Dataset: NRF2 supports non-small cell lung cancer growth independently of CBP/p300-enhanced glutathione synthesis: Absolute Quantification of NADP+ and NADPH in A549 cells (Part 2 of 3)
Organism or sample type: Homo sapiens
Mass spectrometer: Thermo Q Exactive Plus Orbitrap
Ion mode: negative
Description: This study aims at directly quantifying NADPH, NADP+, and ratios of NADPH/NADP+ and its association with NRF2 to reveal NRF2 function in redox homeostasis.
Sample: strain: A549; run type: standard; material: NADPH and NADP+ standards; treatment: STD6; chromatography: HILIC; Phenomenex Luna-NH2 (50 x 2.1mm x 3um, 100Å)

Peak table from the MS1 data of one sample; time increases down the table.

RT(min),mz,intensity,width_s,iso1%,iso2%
2.00,192.959,6.4e4,34,-,-
2.00,428.964,4.8e4,5,-,-
2.00,209.934,4.7e4,21,-,-
2.00,459.000,4.3e4,6,-,-
2.00,158.912,2.7e4,8,-,-
2.00,720.949,7.4e4,7,-,-
2.00,536.975,3.8e4,3,-,-
2.00,509.313,2.8e4,7,-,-
2.01,293.892,3.3e4,2,-,-
2.01,142.996,3.0e4,3,-,-
2.01,406.986,3.0e4,6,-,-
2.01,261.186,2.7e4,4,-,-
2.01,73.030,4.5e5,1,-,-
2.01,83.025,3.1e5,15,-,-
2.01,231.019,6.5e4,33,-,-
2.02,132.982,1.4e6,5,3,-
2.02,157.054,5.6e4,7,-,-
2.02,533.985,5.1e4,18,-,-
2.03,216.994,7.5e5,39,-,-
2.03,443.983,5.3e4,7,-,-
2.03,76.970,3.1e5,3,-,-
2.03,219.999,1.6e5,40,-,-
2.03,216.986,1.6e5,28,-,-
2.03,87.045,3.1e4,41,-,-
2.04,172.082,2.5e5,9,-,-
2.04,157.036,8.4e4,24,-,-
2.04,172.950,4.1e4,3,-,-
2.04,126.997,4.0e4,15,-,-
2.04,141.000,3.2e4,5,-,-
2.04,286.995,3.2e4,4,-,-
2.04,483.297,2.7e4,8,-,-
2.04,154.941,6.9e4,13,-,-
2.04,568.949,6.1e4,17,-,-
2.04,603.962,3.7e4,11,-,-
2.04,143.108,3.5e4,12,-,-
2.04,215.133,3.4e4,5,-,-
2.04,435.276,3.3e4,9,-,-
2.04,78.967,2.9e4,5,-,-
2.04,297.243,2.6e4,2,-,-
2.05,442.980,3.2e5,32,-,-
2.05,217.017,3.0e5,41,-,-
2.05,221.999,1.6e5,40,-,-
2.05,361.980,1.5e5,31,-,-
2.05,302.999,1.5e5,30,-,-
2.05,518.966,9.9e4,12,-,-
2.05,638.946,9.2e4,18,-,-
2.05,460.989,9.0e4,2,-,-
2.05,301.002,4.5e4,37,-,-
2.05,556.943,4.3e4,9,-,-
2.05,390.254,2.7e4,3,-,-
2.05,221.002,2.7e4,5,-,-
2.05,65.015,1.5e6,2,-,-
2.05,236.166,3.9e4,7,-,-
2.05,284.030,3.4e4,7,-,-
2.05,141.035,3.1e4,5,-,-
2.05,155.944,2.7e4,6,-,-
2.06,172.994,3.5e4,13,-,-
2.06,173.013,3.3e4,14,-,-
2.06,186.113,2.8e4,3,-,-
2.06,90.972,1.8e5,35,-,-
2.06,157.124,1.2e5,109,-,-
2.06,154.954,5.6e4,9,-,-
2.06,138.988,5.0e4,15,-,-
2.07,65.015,1.3e6,2,-,-
2.07,630.946,3.8e4,6,-,-
2.07,141.030,3.5e4,7,-,-
2.07,134.987,2.7e4,3,-,-
2.08,94.981,9.5e5,5,-,-
2.08,135.971,8.6e5,11,-,-
2.08,362.982,3.7e4,17,-,-
2.08,74.033,3.4e4,6,-,-
2.08,203.001,3.2e4,6,-,-
2.08,276.931,3.1e4,7,-,-
2.08,650.953,3.1e4,4,-,-
2.08,578.992,3.0e4,4,-,-
2.08,241.217,2.8e4,3,-,-
2.08,151.040,2.6e4,3,-,-
2.08,360.977,1.4e6,33,-,-
2.08,456.996,1.2e6,32,-,-
2.08,538.999,3.6e5,37,-,-
2.08,359.015,3.6e5,29,-,-
2.08,532.982,3.3e5,26,-,-
2.08,378.985,2.6e5,34,-,-
2.08,172.081,2.4e5,7,-,-
2.08,236.992,1.8e5,40,-,-
2.08,614.985,1.6e5,31,40,-
2.08,199.988,1.3e5,53,-,-
2.08,172.101,5.6e4,5,-,-
2.08,600.971,4.8e4,28,-,-
2.08,201.979,4.6e4,8,-,-
2.08,744.911,4.4e4,2,-,-
2.08,696.988,4.3e4,25,-,-
2.08,796.935,3.4e4,7,-,-
2.08,383.015,3.3e4,16,-,-
2.08,367.997,3.0e4,11,-,-
2.09,65.015,1.5e6,2,-,-
2.09,524.984,1.1e5,37,-,-
2.09,168.016,3.4e4,6,-,-
2.09,76.970,3.4e5,3,-,-
2.09,131.062,8.9e4,9,-,-
